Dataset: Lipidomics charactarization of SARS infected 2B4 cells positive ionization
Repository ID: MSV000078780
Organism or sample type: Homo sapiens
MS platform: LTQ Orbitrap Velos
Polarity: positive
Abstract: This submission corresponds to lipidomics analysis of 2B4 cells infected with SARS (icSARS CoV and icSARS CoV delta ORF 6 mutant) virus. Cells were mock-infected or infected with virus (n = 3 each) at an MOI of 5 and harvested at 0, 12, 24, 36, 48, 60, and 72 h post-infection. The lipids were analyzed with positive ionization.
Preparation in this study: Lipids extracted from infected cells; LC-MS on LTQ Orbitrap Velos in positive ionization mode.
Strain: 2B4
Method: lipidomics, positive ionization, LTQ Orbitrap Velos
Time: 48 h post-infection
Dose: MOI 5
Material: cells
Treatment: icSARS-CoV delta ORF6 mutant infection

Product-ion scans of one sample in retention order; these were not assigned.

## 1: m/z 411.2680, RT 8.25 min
m/z,Rel. Int.
133.0503,50
215.0984,49
237.1542,52
261.1472,74
265.1452,193
267.1087,104
271.2622,49
317.1614,67
331.1399,70
351.2373,72
355.0933,291
365.1936,336
366.1957,55
367.1690,83
369.3030,97
375.2599,85
376.3799,73
381.3184,76
383.2668,82
393.1875,1000
394.2661,256
402.2416,73

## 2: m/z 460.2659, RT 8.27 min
m/z,Rel. Int.
377.9734,404
379.9388,198
397.1635,57
404.2768,56
414.1129,215
415.2344,89
418.2530,76
419.0127,96
425.1253,73
430.1724,58
442.1968,454
443.1498,1000
450.9890,72
451.8128,84

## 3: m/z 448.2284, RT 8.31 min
m/z,Rel. Int.
119.0465,91
120.0428,60
393.0703,88
413.1913,142
430.3385,112
431.1995,1000
432.0897,43
439.3933,56

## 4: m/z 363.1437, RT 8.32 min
m/z,Rel. Int.
107.0480,50
121.0272,61
135.0437,48
151.0709,107
191.1053,74
225.0882,66
233.1487,134
251.0444,1000
263.1585,43
269.0784,242
281.1698,71
293.0818,72
293.1683,105
303.1372,43
307.1066,682
317.2061,82
326.9633,107
335.1577,41
344.9729,873
345.1100,118
345.1365,125

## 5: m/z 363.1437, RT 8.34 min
m/z,Rel. Int.
247.0957,173
269.0589,43
293.1521,95
303.1019,66
307.0524,748
317.2034,122
319.2004,60
327.0820,328
328.9690,79
333.1819,49
335.1046,61
345.0792,1000
346.1127,135

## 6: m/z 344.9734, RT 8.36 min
m/z,Rel. Int.
285.1430,98
289.1509,53
299.1886,48
301.2430,42
309.2209,86
310.2001,42
317.1348,41
326.1934,145
327.1401,1000
328.1556,181
329.0330,78

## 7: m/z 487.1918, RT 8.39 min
m/z,Rel. Int.
118.9946,1000
251.1346,56
303.2301,109
367.1967,62
371.2178,78
381.3595,91
417.3094,62
427.1195,73
431.1887,46
441.1750,146
443.1608,133
445.1782,43
451.0706,75
452.1282,52
457.2114,174
459.2296,62
468.3758,120
469.2247,927
470.2113,294
475.6846,46
477.4770,54
478.5110,245

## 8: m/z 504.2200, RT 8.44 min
m/z,Rel. Int.
363.3236,50
385.1267,73
413.1951,56
431.1667,284
460.2732,51
469.2056,336
486.2148,336
487.1772,1000
495.0250,113
495.7917,141

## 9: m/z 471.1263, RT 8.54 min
m/z,Rel. Int.
119.0288,62
221.1189,47
244.1530,65
357.0573,43
369.1626,35
371.1671,145
381.2702,49
385.1659,38
401.1463,131
411.1575,97
415.1220,64
425.1345,43
427.1168,62
435.2486,51
441.2067,326
443.2815,45
452.3846,82
453.2302,711
454.2490,250
462.1046,81
462.9016,73
471.1320,1000

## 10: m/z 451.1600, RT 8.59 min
m/z,Rel. Int.
387.1907,462
394.1011,64
395.0851,1000
433.1675,577
434.2035,90

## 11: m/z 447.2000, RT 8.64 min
m/z,Rel. Int.
106.0450,48
119.0275,1000
126.9645,47
132.9756,122
151.0195,366
251.0956,64
253.0583,47
277.1149,42
279.0751,241
295.0914,101
309.0845,74
327.0556,212
413.1841,139
429.1702,152
430.1719,74
431.0681,90
447.2008,44

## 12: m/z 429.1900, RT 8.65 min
m/z,Rel. Int.
119.0324,1000
279.1372,51
318.9000,48
340.9885,109
411.1690,181

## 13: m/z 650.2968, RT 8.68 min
m/z,Rel. Int.
339.0615,95
385.1279,93
439.0745,268
441.3151,91
457.1412,114
465.3550,217
541.2761,108
569.2934,243
587.2759,256
597.3710,97
605.5405,123
606.3747,262
607.3646,153
614.3733,100
615.2515,658
623.3449,97
631.4020,94
632.3591,1000
633.2817,884
634.1998,101
641.0713,114
641.9324,100

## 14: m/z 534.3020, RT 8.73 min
m/z,Rel. Int.
499.2762,155
516.2635,258
517.2263,1000
525.4612,77

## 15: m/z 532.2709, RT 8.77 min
m/z,Rel. Int.
413.1680,53
441.1754,183
453.3170,95
459.1454,92
471.2030,46
497.2126,874
513.3435,47
514.3440,206
515.2266,1000
523.1650,50

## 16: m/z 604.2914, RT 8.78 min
m/z,Rel. Int.
265.1989,41
469.2565,83
485.1873,80
487.2316,56
513.1785,310
525.2529,72
531.1655,94
543.2450,127
569.2382,1000
569.8642,56
586.2434,88
587.2402,623

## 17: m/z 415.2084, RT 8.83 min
m/z,Rel. Int.
119.0264,1000
126.9808,78
132.9868,58
229.0384,43
277.0744,71
279.1222,43
295.0568,282
397.1658,246
398.1318,149

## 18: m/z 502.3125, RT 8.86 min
m/z,Rel. Int.
361.2205,285
397.1728,65
408.3230,66
409.2045,74
415.2490,81
426.2161,72
429.1643,105
431.4297,76
442.2825,124
456.2454,140
457.2562,71
458.2415,96
459.2453,76
466.2300,66
467.1888,192
472.0776,275
480.5066,70
484.1823,864
485.2606,1000
486.2093,90
493.3801,435
494.2862,118

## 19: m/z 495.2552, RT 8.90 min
m/z,Rel. Int.
221.0547,283
277.1649,62
327.1616,54
347.2285,62
377.2193,74
395.2282,1000
439.2409,63
477.2282,928
478.2110,90

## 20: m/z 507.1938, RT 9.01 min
m/z,Rel. Int.
427.1336,454
472.1914,91
489.2595,190
490.1786,1000

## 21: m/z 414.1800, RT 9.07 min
m/z,Rel. Int.
135.0793,105
209.1155,284
229.0782,1000

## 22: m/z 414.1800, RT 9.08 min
m/z,Rel. Int.
209.0591,178
229.0446,700
396.3878,130
397.1272,1000

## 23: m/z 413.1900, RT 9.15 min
m/z,Rel. Int.
209.0683,78
210.0725,95
226.1078,49
227.0214,340
228.0505,426
383.1635,42
395.2287,610
396.1412,1000

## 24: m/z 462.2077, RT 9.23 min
m/z,Rel. Int.
416.1516,56
427.1961,109
431.1960,83
444.1647,447
445.1652,1000
453.0235,53
453.8237,43

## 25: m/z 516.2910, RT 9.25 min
m/z,Rel. Int.
375.2793,75
405.1807,50
422.1646,57
429.2614,135
430.1714,61
456.1949,58
459.2573,76
460.2806,152
463.1448,52
470.3262,143
473.3195,138
480.2932,57
481.1815,191
486.2878,128
488.2611,64
497.3936,98
498.2428,772
499.1825,1000
505.1111,63
506.5795,61
507.5118,265
508.4285,52

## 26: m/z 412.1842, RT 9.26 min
m/z,Rel. Int.
132.9854,42
209.0534,186
227.0521,737
237.0630,47
293.1170,56
294.1267,46
355.1304,53
356.1425,54
394.3504,198
395.1373,1000

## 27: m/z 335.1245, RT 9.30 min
m/z,Rel. Int.
213.1119,47
241.0491,1000
265.1227,132
271.1985,62
289.1866,67
299.1264,50
307.1996,48
316.2179,42
317.1405,394
318.1883,43

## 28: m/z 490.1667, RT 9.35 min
m/z,Rel. Int.
119.0294,79
132.9970,86
279.0602,172
281.0585,77
340.0562,244
409.1534,69
426.1460,48
427.1632,215
431.1817,148
444.1601,516
447.1802,48
455.2010,92
471.4372,47
472.1791,639
473.1962,1000
481.5626,45

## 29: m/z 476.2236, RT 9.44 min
m/z,Rel. Int.
119.0168,203
135.0111,106
237.9951,72
265.0674,65
267.1339,49
324.0602,45
339.0253,65
382.1379,167
399.1573,67
420.2227,132
430.2111,56
441.1716,91
458.1594,209
459.1728,1000
476.2226,82

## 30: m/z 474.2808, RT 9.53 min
m/z,Rel. Int.
119.0957,104
133.0268,112
221.0596,317
222.0395,344
265.1132,159
266.0393,102
279.1801,80
307.1255,338
308.1367,666
326.1308,101
388.2519,105
401.2057,168
411.1752,90
414.1834,100
415.2332,139
428.2411,314
430.2041,120
432.2531,111
439.2328,283
456.2131,1000
457.2078,997
465.2263,270

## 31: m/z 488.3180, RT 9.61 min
m/z,Rel. Int.
119.0292,84
133.0331,86
236.0347,81
308.2039,63
324.2431,63
377.1422,185
382.1642,75
394.0422,223
398.2495,74
411.0627,91
412.2499,83
428.3849,63
429.2374,124
442.2010,238
445.1530,274
446.1580,147
452.2603,73
453.2164,244
470.2500,801
471.2433,1000
479.1127,83
479.9126,167

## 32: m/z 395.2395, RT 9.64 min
m/z,Rel. Int.
83.0624,43
85.0333,42
201.0274,138
203.0398,52
221.0761,1000
277.1176,367
295.1446,78
339.1557,356
347.1870,88
377.2004,123

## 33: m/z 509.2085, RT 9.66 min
m/z,Rel. Int.
270.2265,74
282.1551,45
395.2770,43
403.1988,49
422.3340,55
424.1569,352
429.2324,57
435.1636,42
449.1831,73
453.1586,638
463.3164,88
465.3055,85
473.2628,106
474.1934,276
477.1363,49
479.0629,98
481.2721,165
490.4666,140
491.3243,1000
492.2083,961
499.4634,43
500.6508,224

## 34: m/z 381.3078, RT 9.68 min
m/z,Rel. Int.
311.2414,63
328.2782,176
329.2567,122
346.2846,857
347.2662,120
363.2951,800
364.2886,1000

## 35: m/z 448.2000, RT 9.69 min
m/z,Rel. Int.
191.0626,59
281.1170,89
298.1701,74
299.1194,124
377.2468,41
392.1744,49
393.2086,41
402.2388,54
404.2344,63
405.2380,52
412.2358,73
413.1959,175
420.2685,55
429.3672,102
430.2372,786
431.2118,1000
432.0890,110
439.1634,68
439.9614,72

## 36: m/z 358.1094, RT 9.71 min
m/z,Rel. Int.
191.0518,1000
295.0863,52
312.0924,133
340.1259,124

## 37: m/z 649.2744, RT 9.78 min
m/z,Rel. Int.
420.1353,158
512.2047,245
514.2651,512
530.2105,1000
532.2285,417
558.2256,493
570.3267,111
576.2238,495
588.3179,521
589.3579,41
605.4852,45
613.4762,57
614.2840,622
630.4436,46
631.4477,393
632.3341,738

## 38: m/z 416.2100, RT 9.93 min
m/z,Rel. Int.
119.0509,1000
120.0376,531
126.9795,96
133.0069,50
277.0740,67
278.0970,69
295.0858,176
296.1151,216

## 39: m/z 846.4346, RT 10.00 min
m/z,Rel. Int.
282.9130,86
397.1841,85
415.2197,833
432.1970,1000
441.2105,79
459.2806,66
507.3118,81
565.2578,69
586.6337,252
621.3594,66
647.6921,81
660.9570,139
661.6903,349
745.5259,83
758.6150,76
767.7279,92
768.5627,70
811.4119,302
828.5179,636
829.3598,334
830.5218,67
846.4265,251

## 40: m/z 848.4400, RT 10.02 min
m/z,Rel. Int.
416.2643,100
434.3028,99
645.7847,65
649.5091,439
662.9911,70
663.6465,651
715.3555,120
747.5058,188
759.4464,104
761.4035,191
767.2570,148
785.4583,160
789.4243,84
793.4276,66
795.4574,78
802.4948,76
804.6107,114
805.4395,80
813.4446,394
819.1724,103
830.3424,1000
831.4999,754

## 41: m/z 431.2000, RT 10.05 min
m/z,Rel. Int.
119.0458,375
135.0307,1000
279.0997,179
280.0952,42
281.1002,75
297.0957,697
413.1786,337
414.2042,81

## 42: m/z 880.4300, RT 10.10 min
m/z,Rel. Int.
383.2994,88
450.1108,372
620.5608,75
665.2745,1000
666.3414,77
695.5795,80
711.2860,49
752.4842,84
766.9506,41
793.4670,143
794.4487,174
820.3895,72
826.5114,49
827.6072,65
836.6222,138
845.4023,495
849.6572,54
850.7260,57
862.4208,362
863.4620,385

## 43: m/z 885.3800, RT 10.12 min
m/z,Rel. Int.
221.0514,172
282.9548,357
307.1254,96
387.1800,121
453.1943,559
454.1875,831
455.1508,586
473.2223,377
603.4460,223
624.5635,54
625.5560,1000
633.3217,259
651.3512,124
719.3306,198
737.3112,108
799.3892,549
825.4651,144
841.4545,98
850.4919,42
867.4481,120
868.3962,119

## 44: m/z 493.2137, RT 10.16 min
m/z,Rel. Int.
250.1434,320
266.1491,436
475.2676,107
476.1887,1000

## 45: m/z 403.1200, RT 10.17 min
m/z,Rel. Int.
212.1877,51
251.1591,406
281.7549,51
291.0732,67
333.2360,474
340.2384,46
342.0646,189
345.9740,97
357.1996,63
360.0776,142
367.2036,51
386.0915,1000
386.9277,183

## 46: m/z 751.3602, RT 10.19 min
m/z,Rel. Int.
351.1716,63
369.1829,84
457.2093,60
499.2631,586
517.2496,1000
543.2540,102
585.3140,392
603.3044,349
665.3506,734
691.3370,133
707.4193,74
709.3460,166
733.3236,58
734.3046,47

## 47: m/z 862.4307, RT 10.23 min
m/z,Rel. Int.
283.0154,138
283.9892,82
601.7538,109
651.5362,138
677.5651,973
678.4820,79
695.2868,277
764.5400,107
768.2794,128
770.4868,100
775.6366,161
776.4778,86
802.6760,110
806.3981,95
818.6396,105
819.4544,123
826.5067,130
827.4174,961
832.6238,86
834.5684,90
844.4352,1000
845.3621,684

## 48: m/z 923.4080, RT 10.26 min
m/z,Rel. Int.
298.9302,100
453.2795,95
469.3317,108
493.2567,155
494.2200,90
495.1945,88
602.2257,86
625.3880,91
649.6987,96
663.5696,560
773.3318,271
789.3070,102
832.3026,98
836.2839,115
870.5027,96
877.5477,86
879.4111,202
885.3040,84
887.4131,176
888.6002,83
905.4741,1000
906.4963,361

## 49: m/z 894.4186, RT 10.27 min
m/z,Rel. Int.
283.0441,170
571.3822,76
602.3508,85
611.6262,247
612.6057,197
633.5665,240
634.5949,147
642.4257,121
709.7181,149
760.4777,90
788.5524,121
807.4661,91
808.5543,169
838.4108,128
844.9406,76
848.4248,85
851.3237,100
852.2878,101
859.3287,758
866.4755,106
876.4668,743
877.4843,1000

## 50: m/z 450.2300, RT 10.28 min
m/z,Rel. Int.
95.0835,291
107.0478,658
113.0581,935
114.0631,367
119.0848,505
121.0267,454
133.0633,1000
195.1334,415
233.1479,738
253.0910,302
391.1037,336

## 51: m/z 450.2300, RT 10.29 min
m/z,Rel. Int.
383.0692,56
386.9895,56
394.0772,149
414.1010,49
415.2311,112
431.3219,92
432.2834,377
433.1703,1000
441.1478,40

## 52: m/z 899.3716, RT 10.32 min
m/z,Rel. Int.
283.0293,133
369.1915,110
473.3132,140
487.1762,101
601.5201,107
605.1458,99
615.3163,127
621.3877,125
639.5780,661
647.2975,102
665.4720,259
691.6896,149
714.4603,133
751.4597,333
813.2084,491
823.4974,111
839.2911,227
855.5817,257
864.5910,228
881.3859,1000
882.5673,392
884.4303,108

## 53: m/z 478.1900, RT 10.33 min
m/z,Rel. Int.
119.0078,652
120.0264,366
121.0120,109
251.1018,168
252.0864,102
253.1023,157
267.0820,84
268.1123,70
269.1538,76
279.1134,87
280.0865,109
281.0866,109
357.0578,87
358.0818,168
415.1565,318
430.1838,89
432.2166,1000
443.2487,73
459.4312,73
460.2064,513
461.2313,464
469.8508,106

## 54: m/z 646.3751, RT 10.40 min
m/z,Rel. Int.
265.0806,54
307.1528,137
412.2038,65
473.2604,288
499.1885,41
559.2753,1000
560.3225,57
603.3457,221
611.3243,96
628.3773,116
629.3377,117
646.3712,59

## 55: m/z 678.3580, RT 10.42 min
m/z,Rel. Int.
184.0207,44
493.2647,130
643.3605,45
660.4844,143
661.4283,1000

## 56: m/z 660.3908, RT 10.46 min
m/z,Rel. Int.
307.1603,57
361.1902,82
473.3018,151
475.2260,44
546.3887,68
551.2018,45
559.2862,1000
569.2269,60
571.2772,74
587.3852,75
600.3870,40
607.3844,130
614.3381,92
616.4332,73
617.3600,115
624.2867,63
625.3171,635
641.6552,102
642.4048,488
643.3452,566
651.9676,44

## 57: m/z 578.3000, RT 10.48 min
m/z,Rel. Int.
193.0146,100
193.9955,52
239.1917,94
265.2287,190
266.2093,45
321.2566,48
560.4581,83
561.3034,1000

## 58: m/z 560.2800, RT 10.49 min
m/z,Rel. Int.
265.0827,129
266.0808,121
307.1202,245
308.1439,350
473.2382,159
474.2487,1000
500.2126,138
516.3026,50
542.2970,62
543.3109,92

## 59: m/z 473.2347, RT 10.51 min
m/z,Rel. Int.
119.0405,182
221.0893,912
263.1587,55
265.0833,245
283.0793,48
307.1530,1000
325.1377,110
387.1543,92
427.1834,41
431.1902,280
455.2022,178

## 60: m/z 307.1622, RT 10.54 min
m/z,Rel. Int.
175.0486,56
193.0592,1000
205.0590,47
211.0696,142
221.1266,95
233.1489,360
247.1057,73
265.1162,90
289.1770,48

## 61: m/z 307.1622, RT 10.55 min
m/z,Rel. Int.
132.9809,70
192.9879,326
210.9994,581
221.0607,345
223.0201,82
233.0983,721
235.1430,41
237.1064,100
247.0391,233
251.0266,159
261.1252,172
265.0653,1000
271.1812,52
279.2057,104
289.1422,728
290.1818,49

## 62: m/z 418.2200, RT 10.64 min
m/z,Rel. Int.
91.0635,40
119.0426,1000
120.0345,985
121.0236,296
122.0289,57
126.9510,76
127.9824,42
128.9599,40
133.0006,53
134.0205,43
279.0695,77
280.0420,73
296.0563,74
297.0656,232
298.0901,252
400.1776,51
401.1932,111

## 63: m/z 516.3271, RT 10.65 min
m/z,Rel. Int.
290.1086,58
293.2807,51
369.1848,59
375.2612,204
382.1976,92
415.2133,362
416.2330,81
440.3627,51
453.2777,47
460.3509,55
470.3067,64
472.2874,81
473.4352,48
480.3507,67
481.2437,226
486.3171,93
488.2987,49
497.3988,47
498.2876,651
499.2850,1000
507.5302,70
516.3236,281
